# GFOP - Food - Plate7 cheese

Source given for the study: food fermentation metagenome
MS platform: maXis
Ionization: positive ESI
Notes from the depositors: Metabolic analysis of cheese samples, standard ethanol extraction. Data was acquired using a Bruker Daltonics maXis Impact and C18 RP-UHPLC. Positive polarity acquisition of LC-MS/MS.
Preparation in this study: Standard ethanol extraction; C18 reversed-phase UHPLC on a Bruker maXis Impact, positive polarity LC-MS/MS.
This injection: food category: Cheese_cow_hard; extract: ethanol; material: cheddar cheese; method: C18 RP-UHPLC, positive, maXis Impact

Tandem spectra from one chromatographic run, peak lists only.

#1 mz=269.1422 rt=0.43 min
strong (>30%): 110.0709
medium (5-30%): 70.0660 156.0765 166.0603 178.1329 223.1548 234.1235 251.1501 253.0935
weak (<5%): 86.0953 93.0444 111.0740 122.0713 127.0852 133.0589 136.0844 138.0668 181.1084 183.1481 190.1319 207.0886 233.1392 235.0846 252.1094

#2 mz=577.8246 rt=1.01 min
strong (>30%): 110.0710 129.1012 186.1227 244.1285 577.8200
medium (5-30%): 111.0708 120.0813 130.0458 147.0766 219.1486 227.1042 231.1237 235.1170 245.1327 276.1532 323.1474 330.1927 333.1756 334.1800 348.1974 399.7313 442.2693 458.2858 480.2482 509.3026 509.7971 568.8136
weak (<5%): 247.1404

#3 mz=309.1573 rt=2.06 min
strong (>30%): 129.0249 181.0486 225.0753 275.0893
medium (5-30%): 110.0705 146.0354 151.0380 173.0520 182.0538 188.0462 226.0772 231.0648 231.1200 242.0578 260.0643 263.0732 276.0936 280.1257
weak (<5%): 104.1063 138.0318 153.0528 168.0458 169.0519 214.0615 228.0733 261.0614

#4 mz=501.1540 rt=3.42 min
strong (>30%): 133.0423 175.0387 207.0648
medium (5-30%): 134.0459 147.0436 208.0679 243.1348 295.0954 351.1093 501.1523
weak (<5%): 70.0657 110.0723 119.0498 135.0375 157.0412 176.0395 217.1144 221.0804 231.1235 363.1808 369.1182 474.2127

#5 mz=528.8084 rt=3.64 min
strong (>30%): 279.1337 319.0801 473.1451
medium (5-30%): 70.0663 86.0973 129.1019 143.0335 181.0966 209.0924 225.0748 230.1464 231.0635 275.0540 280.1379 319.2035 324.1976 332.1935 337.1868 367.7302 375.7484 376.1992 410.2392 420.2252 424.2756 438.2353 455.2615 474.1495 528.8088

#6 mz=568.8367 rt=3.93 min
strong (>30%): 226.1188 230.1131
medium (5-30%): 70.0668 129.1021 133.0608 136.0751 198.1239 213.0869 217.1341 231.1181 235.1444 245.1282 263.1393 270.1197 317.6706 337.2235 339.2029 468.2462 469.2501 537.2747
weak (<5%): 110.0712 115.0865 183.1482 243.1360 439.7284 451.2180 480.2572 502.2738

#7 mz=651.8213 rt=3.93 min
strong (>30%): 216.1229 217.1313 234.1334 270.1191 313.1539 341.1487 343.1660 361.1759 634.3311 635.3323
medium (5-30%): 110.0706 150.0907 198.1116 245.1278 280.1154 315.1694 337.2233 362.1809 365.2189 371.1617 379.1853 389.1715 480.2556 502.2757 609.8001 610.3060 624.8038 625.3050

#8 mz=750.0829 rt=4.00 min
strong (>30%): 226.1183 355.1600 454.2289 585.3237 624.3358
medium (5-30%): 185.1636 198.1243 258.1081 396.2288 426.2367 525.2684 568.2967 596.3376
weak (<5%): 143.1172 197.1251 243.1421 268.1658 327.1662 338.1343 357.1787 372.1893 412.1857 425.2475 470.2632 488.2661 497.2709 567.3160 737.4161

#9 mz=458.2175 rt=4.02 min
strong (>30%): 381.1334 399.1438
medium (5-30%): 277.0854 309.1118 366.1096 369.1332 370.1367 382.1369 400.1469
weak (<5%): 137.0586 161.0589 162.0671 262.0988 290.0915 291.1019 294.0883 305.1165 349.1063 383.1392 458.2182

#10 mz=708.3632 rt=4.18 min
strong (>30%): 215.1386 566.3301
medium (5-30%): 216.1420 226.1181 230.1141 248.1480 263.1751 270.1180 311.1967 316.1861 332.1943 339.1945 340.1631 391.2306 425.2509 453.2462 454.2411 537.3006 538.3354 567.3355 602.3412 620.3429 634.3329 638.3497 639.3518 663.3824 681.3445 700.3994

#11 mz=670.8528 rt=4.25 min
strong (>30%): 173.1281 201.1229 270.1193 300.1915 634.3299
medium (5-30%): 110.0707 136.0752 155.0808 174.1313 202.1257 217.1332 235.1434 245.1282 255.1695 261.1229 301.1945 317.6686 337.2231 365.2179 439.7303 440.2306 474.2828 480.2563 502.2768 521.2610 521.7618 537.2775 635.3331

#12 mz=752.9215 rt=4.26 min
strong (>30%): 215.1387 340.1628 453.2455
medium (5-30%): 173.1268 216.1409 217.1360 226.1186 230.1125 316.1864 331.1608 341.1616 391.2304 409.2415 425.2488 426.2454 454.2460 522.2639 523.2786 537.3065 540.2825 620.3427 625.3569 635.3514 636.3475 638.3488 639.3518 653.3613 654.3630

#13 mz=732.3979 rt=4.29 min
strong (>30%): 136.0752 181.0965 292.1271
medium (5-30%): 116.0701 127.0848 137.0788 155.0802 183.1479 211.1446 213.1600 240.1666 245.1100 264.1351 268.1648 275.0995 293.1295 310.2109 327.1956 339.2400 349.1496 351.2011 367.2352 379.1984 478.2632 597.8195 655.3515 711.8857 732.4027

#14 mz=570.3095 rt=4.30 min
strong (>30%): 120.0803 217.1334 219.1487 227.1025
medium (5-30%): 70.0663 121.0833 129.1018 133.0605 141.1015 169.0961 186.1230 199.1074 220.1516 228.1050 240.1338 245.1279 247.1431 326.1712 462.2320 525.2620
weak (<5%): 218.1371 248.1465 316.1659 333.1930 360.2232 374.1718 473.2379 525.7578

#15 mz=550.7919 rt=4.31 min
strong (>30%): 230.1133 337.2234
medium (5-30%): 70.0662 133.0598 136.0757 155.0815 183.1491 213.0871 217.1333 231.1154 235.1429 240.1696 245.1279 252.1346 263.1377 338.2249 365.2181 366.2206 399.2017
weak (<5%): 120.0804 137.0769 218.1354 236.1451 302.1481 342.1823 360.1935 400.2032 484.2911

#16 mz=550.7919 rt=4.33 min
strong (>30%): 136.0750 230.1130 337.2228
medium (5-30%): 70.0655 133.0598 155.0811 183.1484 213.0861 217.1328 231.1155 235.1436 240.1697 245.1273 252.1336 263.1381 338.2256 365.2177 366.2196 399.2018
weak (<5%): 120.0810 127.0862 137.0773 184.1520 211.1429 218.1353 246.1316 360.1927 484.2906

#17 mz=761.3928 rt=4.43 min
strong (>30%): 120.0800 226.1166 269.1071 295.1403 323.1689 380.1727 392.1930 410.2012 485.2395 640.3666 673.3401 682.3485 747.8711
medium (5-30%): 159.1114 187.1091 231.1687 296.1580 313.1499 395.2299 397.1624 485.7398 623.8167 633.3193 673.8483 682.8524 748.3708 748.8693 759.3309

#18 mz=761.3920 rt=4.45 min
strong (>30%): 120.0812 159.1120 269.1069 295.1414 323.1699 380.1707 392.1947 395.2280 397.1671 410.2037 485.2375 485.7404 623.8151 640.3666 673.3430 682.3521 682.8457 747.8673 748.3732
medium (5-30%): 187.1078 212.1401 278.1519 296.1614 363.1722 380.6718 393.1934 633.3223 678.6702

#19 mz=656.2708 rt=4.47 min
strong (>30%): 195.0648
medium (5-30%): 147.0434 151.0388 179.0702 196.0685 207.0648 597.1958 656.2704
weak (<5%): 175.0384 208.0677 403.1391 598.1990

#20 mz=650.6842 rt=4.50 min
strong (>30%): 195.0654 207.0650
medium (5-30%): 120.0805 147.0437 151.0383 175.0385 179.0693 217.1355 219.1488 247.1428 403.1393 597.1946
weak (<5%): 129.1027 169.0976 220.1516 227.1035

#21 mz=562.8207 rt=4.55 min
strong (>30%): 171.1489 199.1438 245.1137 342.1811
medium (5-30%): 70.0663 120.0801 126.0539 195.1127 197.1274 209.0918 217.1327 246.1170 343.1852 355.1607 358.2118 427.2703 455.2658 456.2692 472.2912 486.2705 555.3297
weak (<5%): 72.0813 148.0602 167.1173 172.1520 200.1467 314.1850 428.2729

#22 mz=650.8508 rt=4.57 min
strong (>30%): 201.1230 230.1132
medium (5-30%): 70.0659 133.0606 136.0753 155.0819 173.1284 183.1488 213.0862 217.1336 231.1160 245.1279 252.1339 300.1919 337.2237 338.2270 365.2178 399.2019 594.3239 609.3389
weak (<5%): 202.1258 240.1712 261.1231 301.1959 366.2216 463.2549 581.3445 610.3435

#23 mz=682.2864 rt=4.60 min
strong (>30%): 221.0806
medium (5-30%): 147.0438 179.0699 207.0649 222.0836 623.2126 624.2166 682.2865
weak (<5%): 175.0385 177.0546 208.0688 403.1393

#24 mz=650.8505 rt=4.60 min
strong (>30%): 201.1233 230.1130 300.1932 337.2241
medium (5-30%): 133.0607 136.0752 155.0824 173.1284 183.1486 213.0870 217.1335 231.1172 245.1284 252.1327 338.2272 365.2181 399.1988 594.3231 609.3365
weak (<5%): 70.0656 240.1697 255.1737 366.2249 463.2602 512.2906 581.3506 595.3328 610.3392

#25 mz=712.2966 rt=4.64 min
strong (>30%): 251.0910
medium (5-30%): 147.0438 179.0698 207.0648 252.0943 403.1380 653.2238 712.2961
weak (<5%): 175.0393 208.0678 654.2250

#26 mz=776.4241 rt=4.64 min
strong (>30%): 245.1130 583.3246
medium (5-30%): 197.1278 230.1130 246.1158 296.1973 331.1608 342.1816 355.1603 395.2663 397.2434 455.2653 472.2920 496.3157 527.2800 555.3323 584.3272 608.3400 626.3493 707.4095 725.4174 726.4257
weak (<5%): 169.1326 209.0904 298.1736 456.2690 627.3529 708.4127

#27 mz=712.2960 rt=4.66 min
strong (>30%): 251.0909
medium (5-30%): 179.0699 207.0648 252.0944 712.2958
weak (<5%): 147.0433 175.0388 208.0683 403.1381 653.2220

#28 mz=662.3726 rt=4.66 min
strong (>30%): 245.1129
medium (5-30%): 148.0595 197.1280 199.1072 246.1155 296.1959 297.1859 298.1761 342.1809 355.1598 397.2443 398.2474 427.2710 455.2646 468.3170 496.3127 497.3153 583.3220 584.3278
weak (<5%): 70.0665 86.0967 209.0912 345.7143 369.2508 456.2702 478.3022 555.3276 593.3630

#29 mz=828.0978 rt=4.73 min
strong (>30%): 245.1131
medium (5-30%): 197.1266 201.1249 219.1338 246.1149 295.1429 296.1919 323.1714 342.1806 355.1648 380.1711 392.1954 397.1637 410.2058 444.2433 455.2667 485.2390 583.3247 584.3271 673.3350 682.3501 682.8467 739.4396 747.8686 748.3726 820.4916 821.4042 821.9103

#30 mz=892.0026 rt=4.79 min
strong (>30%): 136.0752 181.0971 292.1290 342.2393 421.1724 892.0014
medium (5-30%): 169.1335 183.1476 197.1277 211.1438 219.1339 258.1099 264.1345 275.1021 293.1329 310.2111 323.1722 326.1703 392.1944 410.2072 422.1733 617.2931 681.4161 681.9174 682.4224 730.3750 745.9382 746.4413

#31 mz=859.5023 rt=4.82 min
strong (>30%): 169.1333 197.1275 230.1129 258.1084 441.3070 730.9509 731.4541 850.4974 850.9998 859.5026
medium (5-30%): 211.1432 231.1698 240.0978 310.2123 338.1339 409.2087 436.2194 437.2034 454.2299 559.3293 567.3135 615.8707 616.3716 672.4136 731.9579 744.4227 801.4651 851.4987

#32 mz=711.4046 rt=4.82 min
strong (>30%): 227.1028 344.1815 397.2447 496.3130 583.3231
medium (5-30%): 199.1077 228.1057 229.1177 247.1277 251.0920 296.1961 297.1890 298.1762 326.1688 342.1816 345.1851 369.2474 398.2455 427.2702 454.2287 455.2647 456.2669 472.2883 497.3153 555.3293 584.3281
weak (<5%): 197.1276 593.3671

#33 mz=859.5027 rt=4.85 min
strong (>30%): 169.1332 197.1286 230.1128 231.1701 258.1083 437.2036 441.3059 615.8703 730.9534 731.4510 850.9963 859.5038
medium (5-30%): 183.1472 211.1434 212.1020 215.1383 240.0972 310.2125 338.1350 355.1596 409.2068 454.2319 567.3136 616.3690 672.4111 731.9538 850.4990 851.4967

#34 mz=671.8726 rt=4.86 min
strong (>30%): 169.1332 197.1268 296.1970 344.1826
medium (5-30%): 70.0664 120.0789 129.1015 170.1400 198.1234 199.1096 226.1200 227.0991 228.1086 229.1148 245.1250 295.1883 297.1978 342.1787 345.1868 351.2024 367.2698 395.2653 396.2698 455.2663 474.7411 492.3174 583.3209 671.8796

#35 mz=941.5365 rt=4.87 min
strong (>30%): 136.0754 292.1292 421.1719 941.5361
medium (5-30%): 169.1333 181.0967 197.1282 211.1436 231.1703 258.1077 275.1022 293.1323 324.2284 422.1752 441.3071 615.8722 616.3724 617.2928 730.3773 730.9525 731.4539 787.3969 795.4738 825.9544 826.4537 826.9546 882.4952 882.9962

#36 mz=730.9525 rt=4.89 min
strong (>30%): 169.1331 197.1281 730.9535
medium (5-30%): 70.0671 86.0972 170.1367 183.1503 211.1451 231.1696 245.1143 310.1407 310.2109 367.2318 381.2124 409.2091 410.2128 441.3073 480.2833 508.2807 510.8055 511.3027 559.3318 559.8314 583.3247 615.8724 616.3717 672.4135 672.9138

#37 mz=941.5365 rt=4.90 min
strong (>30%): 136.0753 181.0973 292.1287 421.1724 441.3084 941.5362
medium (5-30%): 169.1341 183.1497 197.1280 211.1437 231.1699 258.1086 264.1333 275.1019 293.1323 310.2128 324.2276 422.1744 615.8705 616.3713 617.2933 730.3778 730.9521 731.4572 825.9526 826.4556 882.4976 882.9972

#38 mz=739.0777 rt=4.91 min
strong (>30%): 245.1134 583.3218
medium (5-30%): 70.0661 84.0453 86.0965 169.1317 195.1124 197.1257 209.0906 217.1334 243.1081 246.1151 296.1968 308.1941 342.1805 356.1926 373.7155 409.2426 427.2698 455.2650 486.2694 537.3059 555.3260 584.3286 638.3500 736.3620 736.8626 737.3624

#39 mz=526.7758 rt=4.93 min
strong (>30%): 120.0804 166.0859 217.1333 219.1487 227.1021 245.1285 247.1436
medium (5-30%): 70.0661 72.0816 121.0834 141.1019 169.0975 199.1073 218.1360 220.1528 228.1061 246.1317 265.1544 288.1692 296.1603 316.1645 318.1812 326.1693 374.1700 415.2337 471.2240 473.2404 491.2513

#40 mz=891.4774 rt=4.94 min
strong (>30%): 227.1012 230.1124 245.1133 296.1962 326.1697 331.1633 455.2638 475.2214 583.3224 584.3255 626.3500 707.4106 725.4180 726.4215
medium (5-30%): 197.1281 199.1077 246.1143 249.1255 298.1753 340.1596 342.1811 395.2661 397.2456 430.2273 476.2257 608.3382 638.3460 708.4124

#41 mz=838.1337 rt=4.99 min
strong (>30%): 245.1129 583.3235
medium (5-30%): 226.1180 246.1153 296.1959 340.1611 342.1796 355.1595 425.2500 427.2688 453.2455 455.2641 472.2917 537.3021 555.3278 584.3262 635.3488 638.3494 653.3623 654.3651 827.4290 828.4321
weak (<5%): 197.1282 454.2486 456.2689 540.2802 636.3441 682.3915

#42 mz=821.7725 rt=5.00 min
strong (>30%): 226.1180 245.1122 340.1612 453.2450 538.3342 566.3290 821.7714
medium (5-30%): 101.0709 183.1485 197.1289 198.1236 211.1432 230.1125 243.1076 321.1956 332.1962 341.1653 356.1910 408.2221 425.2509 454.2451 539.3422 567.3324 583.3230 638.3556 783.7397 784.0784 784.4068

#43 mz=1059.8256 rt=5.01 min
strong (>30%): 714.8809 715.3825 715.8839
medium (5-30%): 169.1332 197.1275 217.1328 234.1451 235.1449 245.1279 263.1378 296.1968 340.1605 409.2423 453.2445 537.3020 583.3237 620.3384 638.3489 716.3851 756.8982 846.4346 887.9670 888.4713 888.9720 903.4919 933.5370 1032.6072 1033.6156

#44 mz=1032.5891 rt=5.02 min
strong (>30%): 453.2453 653.3627 705.9028 706.4045 706.9065
medium (5-30%): 197.1267 226.1203 234.1475 296.1967 340.1616 395.2652 425.2501 454.2480 540.2782 545.8002 583.3236 620.3391 635.3494 636.3459 638.3500 639.3546 654.3661 707.4050 828.4830 834.4744 842.9868 933.5394 934.5394

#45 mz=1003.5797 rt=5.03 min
strong (>30%): 566.3306 705.9028 706.4038 706.9074
medium (5-30%): 136.0753 169.1336 197.1283 296.1968 395.2647 453.2464 538.3316 567.3298 583.3249 593.3339 602.3406 602.8433 638.3490 700.4012 700.9019 707.4088 749.9352 750.4364 750.9350 799.4674 799.9697 828.4859 834.4741 933.5364

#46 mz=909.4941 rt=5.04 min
strong (>30%): 245.1131 583.3241
medium (5-30%): 136.0758 197.1278 217.1327 235.1431 246.1171 263.1401 296.1959 308.1963 340.1610 342.1810 409.2448 427.2720 453.2434 455.2661 472.2922 537.2989 555.3308 584.3275 620.3412 638.3492 700.3604 827.4291 828.4324 887.9676
weak (<5%): 355.1603 888.4672

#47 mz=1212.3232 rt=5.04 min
strong (>30%): 245.1129 583.3243
medium (5-30%): 246.1159 342.1812 355.1619 373.1729 455.2650 472.2917 584.3265 638.3489 827.4299 828.4318 887.9674 888.4692 1032.6080
weak (<5%): 296.1970 356.1482 395.2665 427.2711 456.2684 486.2679 555.3285 585.3291 682.3931 829.4340 888.9670 933.5389 1033.6108

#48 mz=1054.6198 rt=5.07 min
strong (>30%): 292.1290 421.1718 647.3391 1054.6198
medium (5-30%): 136.0751 199.1802 211.1442 227.1751 231.1694 258.1083 324.2280 390.2377 405.2142 407.2643 441.3065 518.2971 534.2552 619.3451 648.3429 730.9537 731.4565 843.4631 939.0405 939.5392 956.5425 995.5794 996.0783 1052.5483

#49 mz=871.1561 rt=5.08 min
strong (>30%): 344.1815 583.3238 653.3620
medium (5-30%): 197.1276 199.1076 226.1173 227.1025 229.1173 296.1960 340.1617 342.1808 345.1851 425.2535 427.2720 453.2462 454.2417 455.2648 472.2908 486.2691 537.3021 540.2808 555.3287 584.3268 635.3512 636.3419 638.3495 654.3618 834.4715

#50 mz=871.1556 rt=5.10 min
strong (>30%): 227.1023 344.1812 583.3230
medium (5-30%): 169.1342 197.1287 199.1080 226.1178 229.1188 247.1276 296.1957 340.1612 342.1806 345.1846 425.2486 453.2466 455.2653 472.2921 486.2701 540.2777 555.3263 584.3248 585.3276 620.3405 635.3495 638.3534 653.3603 654.3642 834.4775

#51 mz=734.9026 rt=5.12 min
strong (>30%): 199.1079 227.1024 326.1704 491.2499
medium (5-30%): 70.0659 120.0805 166.0854 201.1237 217.1336 228.1059 245.1267 253.1655 265.1538 298.1742 327.1746 367.7207 400.2339 416.2474 416.7480 471.2220 492.2526 564.3282 602.8307 603.3327 635.4006 663.3977 664.4004 706.4382
